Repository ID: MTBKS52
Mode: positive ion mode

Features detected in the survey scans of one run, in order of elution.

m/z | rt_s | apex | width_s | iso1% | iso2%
186.965 | 386 | 8.9e1 | 5 | - | -
156.971 | 386 | 2.4e1 | 3 | - | -
125.976 | 386 | 8.3e0 | 4 | - | -
102.505 | 386 | 6.1e0 | 4 | - | -
141.961 | 387 | 5.9e1 | 9 | - | -
111.979 | 387 | 1.2e1 | 5 | - | -
112.521 | 389 | 8.1e0 | 2 | - | -
154.993 | 390 | 2.4e1 | 4 | - | -
110.021 | 391 | 4.1e1 | 15 | - | -
144.984 | 391 | 6.7e0 | 3 | - | -
111.523 | 391 | 1.7e1 | 13 | - | -
137.986 | 391 | 8.1e0 | 4 | - | -
158.004 | 392 | 3.8e1 | 8 | - | -
139.991 | 392 | 1.2e1 | 5 | - | -
165.987 | 392 | 6.1e0 | 7 | - | -
102.510 | 393 | 5.9e0 | 5 | - | -
114.975 | 394 | 1.0e1 | 7 | - | -
176.976 | 395 | 1.0e1 | 3 | - | -
127.969 | 397 | 5.1e0 | 4 | - | -
102.031 | 398 | 1.3e1 | 6 | - | -
139.019 | 398 | 1.4e1 | 4 | - | -
155.010 | 398 | 1.1e1 | 6 | - | -
210.914 | 398 | 7.1e0 | 3 | - | -
184.995 | 399 | 2.7e1 | 5 | - | -
117.939 | 399 | 6.6e0 | 6 | - | -
140.996 | 399 | 1.2e1 | 4 | - | -
128.947 | 400 | 3.4e1 | 3 | - | -
145.934 | 400 | 1.6e1 | 4 | - | -
112.017 | 400 | 6.1e1 | 30 | - | -
199.979 | 401 | 8.8e0 | 6 | - | -
110.019 | 402 | 4.8e1 | 7 | - | -
139.988 | 402 | 1.7e1 | 4 | - | -
111.519 | 402 | 2.0e1 | 5 | - | -
112.516 | 403 | 1.2e1 | 6 | - | -
165.056 | 404 | 5.1e0 | 4 | - | -
201.006 | 406 | 1.5e1 | 8 | - | -
130.005 | 407 | 1.4e1 | 6 | - | -
223.973 | 407 | 4.1e0 | 5 | - | -
100.508 | 408 | 1.6e1 | 6 | - | -
275.888 | 408 | 1.0e1 | 8 | - | -
127.970 | 408 | 3.0e0 | 4 | - | -
100.013 | 409 | 7.1e0 | 4 | - | -
130.009 | 410 | 1.5e1 | 10 | - | -
102.092 | 410 | 9.0e0 | 3 | - | -
112.961 | 410 | 8.7e0 | 4 | - | -
160.976 | 410 | 6.0e0 | 4 | - | -
119.062 | 411 | 8.2e0 | 3 | - | -
139.021 | 411 | 1.4e1 | 3 | - | -
101.043 | 411 | 6.5e0 | 3 | - | -
141.965 | 412 | 7.3e1 | 12 | - | -
131.975 | 412 | 6.1e0 | 5 | - | -
131.996 | 412 | 6.1e0 | 3 | - | -
142.966 | 414 | 9.1e0 | 4 | - | -
158.001 | 417 | 2.8e1 | 12 | - | -
124.959 | 417 | 6.1e0 | 5 | - | -
114.976 | 417 | 7.6e0 | 5 | - | -
144.981 | 418 | 6.7e0 | 3 | - | -
172.002 | 419 | 3.0e1 | 5 | - | -
113.968 | 420 | 5.3e1 | 17 | - | -
112.018 | 421 | 6.3e1 | 21 | - | -
126.966 | 421 | 8.1e0 | 4 | - | -
158.008 | 422 | 3.0e1 | 3 | - | -
142.974 | 422 | 1.5e1 | 4 | - | -
169.965 | 422 | 1.3e1 | 4 | - | -
137.972 | 422 | 4.1e0 | 3 | - | -
169.984 | 423 | 2.2e1 | 9 | - | -
128.953 | 423 | 4.8e1 | 5 | - | -
149.968 | 423 | 1.8e1 | 5 | - | -
113.964 | 424 | 4.3e1 | 6 | - | -
154.985 | 425 | 2.5e1 | 9 | - | -
332.078 | 426 | 2.3e1 | 3 | - | -
176.976 | 426 | 8.1e0 | 4 | - | -
171.997 | 426 | 2.7e1 | 4 | - | -
111.980 | 427 | 1.5e1 | 5 | - | -
140.986 | 427 | 8.7e0 | 3 | - | -
110.521 | 427 | 1.0e1 | 4 | - | -
100.506 | 428 | 2.4e1 | 6 | - | -
208.935 | 428 | 7.1e0 | 6 | - | -
184.992 | 429 | 3.6e1 | 3 | - | -
145.930 | 429 | 1.1e1 | 4 | - | -
111.523 | 430 | 1.9e1 | 3 | - | -
139.021 | 430 | 1.2e1 | 5 | - | -
137.975 | 430 | 7.1e0 | 7 | - | -
113.968 | 431 | 5.0e1 | 6 | - | -
172.004 | 431 | 3.1e1 | 4 | - | -
156.963 | 431 | 2.2e1 | 7 | - | -
100.513 | 431 | 2.2e1 | 4 | - | -
187.951 | 431 | 8.1e0 | 3 | - | -
110.018 | 433 | 5.5e1 | 9 | - | -
131.964 | 433 | 9.1e0 | 4 | - | -
112.516 | 433 | 1.0e1 | 3 | - | -
126.975 | 434 | 1.2e1 | 5 | - | -
111.514 | 434 | 1.0e1 | 4 | - | -
158.002 | 435 | 3.5e1 | 4 | - | -
128.954 | 435 | 5.1e1 | 6 | - | -
143.036 | 436 | 8.0e0 | 5 | - | -
156.969 | 437 | 2.4e1 | 4 | - | -
169.983 | 437 | 2.1e1 | 3 | - | -
115.961 | 437 | 9.4e0 | 4 | - | -
114.013 | 437 | 4.1e0 | 5 | - | -
141.961 | 438 | 6.5e1 | 19 | - | -
159.963 | 438 | 2.7e1 | 5 | - | -
128.951 | 439 | 3.5e1 | 3 | - | -
101.067 | 439 | 8.1e0 | 5 | - | -
172.998 | 440 | 1.0e1 | 4 | - | -
176.973 | 440 | 6.2e0 | 4 | - | -
137.063 | 440 | 4.1e0 | 6 | - | -
113.967 | 440 | 5.4e1 | 5 | - | -
114.986 | 440 | 7.1e0 | 4 | - | -
126.978 | 441 | 6.1e0 | 4 | - | -
213.889 | 441 | 4.1e0 | 3 | - | -
114.969 | 442 | 1.3e1 | 2 | - | -
112.521 | 443 | 9.6e0 | 5 | - | -
171.996 | 443 | 3.6e1 | 4 | - | -
101.046 | 443 | 1.3e1 | 2 | - | -
110.021 | 444 | 4.6e1 | 10 | - | -
494.796 | 444 | 4.6e0 | 3 | - | -
176.963 | 444 | 1.1e1 | 5 | - | -
113.961 | 445 | 4.2e1 | 7 | - | -
145.928 | 445 | 1.0e1 | 5 | - | -
144.988 | 445 | 5.7e0 | 6 | - | -
473.129 | 446 | 2.0e1 | 3 | - | -
128.957 | 446 | 4.4e1 | 8 | - | -
159.963 | 447 | 2.2e1 | 3 | - | -
115.959 | 447 | 1.0e1 | 4 | - | -
131.969 | 447 | 6.9e0 | 5 | - | -
112.515 | 447 | 7.8e0 | 5 | - | -
100.509 | 448 | 2.3e1 | 6 | - | -
113.016 | 448 | 1.2e1 | 3 | - | -
142.966 | 449 | 1.1e1 | 6 | - | -
270.887 | 449 | 3.0e0 | 5 | - | -
129.034 | 450 | 6.1e0 | 4 | - | -
112.960 | 451 | 9.1e0 | 5 | - | -
147.980 | 451 | 8.1e0 | 3 | - | -
153.118 | 451 | 3.0e0 | 5 | - | -
112.017 | 452 | 7.3e1 | 19 | - | -
165.124 | 452 | 1.5e1 | 4 | - | -
114.016 | 452 | 6.1e0 | 6 | - | -
147.058 | 452 | 5.1e0 | 4 | - | -
169.976 | 453 | 2.0e1 | 4 | - | -
117.956 | 453 | 9.2e0 | 4 | - | -
113.963 | 453 | 4.1e1 | 6 | - | -
112.519 | 453 | 1.4e1 | 7 | - | -
130.025 | 455 | 1.0e1 | 5 | - | -
594.272 | 455 | 4.1e0 | 2 | - | -
114.974 | 456 | 1.0e1 | 6 | - | -
165.068 | 456 | 6.5e0 | 4 | - | -
102.513 | 456 | 5.1e0 | 7 | - | -
200.984 | 456 | 6.1e0 | 6 | - | -
173.001 | 458 | 9.4e0 | 2 | - | -
101.071 | 459 | 1.1e1 | 6 | - | -
101.040 | 460 | 6.6e0 | 6 | - | -
239.069 | 460 | 5.1e0 | 5 | - | -
110.023 | 461 | 5.2e1 | 4 | - | -
237.144 | 462 | 5.7e1 | 5 | - | -
115.964 | 462 | 1.1e1 | 5 | - | -
269.082 | 462 | 6.2e1 | 4 | - | -
128.951 | 462 | 3.2e1 | 4 | - | -
482.235 | 463 | 7.3e1 | 4 | - | -
115.966 | 464 | 1.0e1 | 6 | - | -
147.960 | 465 | 6.5e0 | 5 | - | -
129.036 | 465 | 1.0e1 | 5 | - | -
303.876 | 466 | 1.2e1 | 5 | - | -
111.517 | 467 | 1.6e1 | 3 | - | -
110.018 | 467 | 4.2e1 | 4 | - | -
113.014 | 468 | 1.4e1 | 10 | - | -
143.959 | 470 | 3.0e1 | 4 | - | -
128.957 | 471 | 5.7e1 | 15 | - | -
100.523 | 471 | 8.8e0 | 3 | - | -
208.935 | 472 | 4.1e0 | 7 | - | -
111.523 | 472 | 2.3e1 | 7 | - | -
165.990 | 472 | 1.2e1 | 4 | - | -
221.034 | 474 | 7.1e0 | 3 | - | -
101.062 | 474 | 9.5e0 | 4 | - | -
141.962 | 476 | 7.3e1 | 6 | - | -
139.987 | 476 | 1.7e1 | 7 | - | -
100.506 | 476 | 2.6e1 | 3 | - | -
114.973 | 477 | 1.4e1 | 5 | - | -
223.980 | 477 | 9.1e0 | 5 | - | -
176.987 | 479 | 1.1e1 | 3 | - | -
165.977 | 479 | 7.1e0 | 6 | - | -
110.019 | 481 | 5.2e1 | 12 | - | -
159.968 | 483 | 2.6e1 | 4 | - | -
112.526 | 483 | 1.2e1 | 8 | - | -
119.063 | 483 | 6.1e0 | 8 | - | -
109.525 | 483 | 4.1e0 | 3 | - | -
141.960 | 483 | 6.9e1 | 17 | - | -
157.034 | 483 | 1.0e1 | 5 | - | -
158.001 | 484 | 2.3e1 | 3 | - | -
111.522 | 485 | 2.4e1 | 3 | - | -
165.979 | 485 | 8.1e0 | 4 | - | -
114.967 | 485 | 6.8e0 | 5 | - | -
119.044 | 485 | 3.9e0 | 4 | - | -
112.955 | 486 | 8.4e0 | 3 | - | -
113.017 | 486 | 1.7e1 | 5 | - | -
112.518 | 488 | 1.4e1 | 3 | - | -
101.045 | 488 | 7.1e0 | 6 | - | -
184.991 | 489 | 4.3e1 | 7 | - | -
184.980 | 489 | 3.6e1 | 6 | - | -
114.010 | 490 | 5.1e0 | 4 | - | -
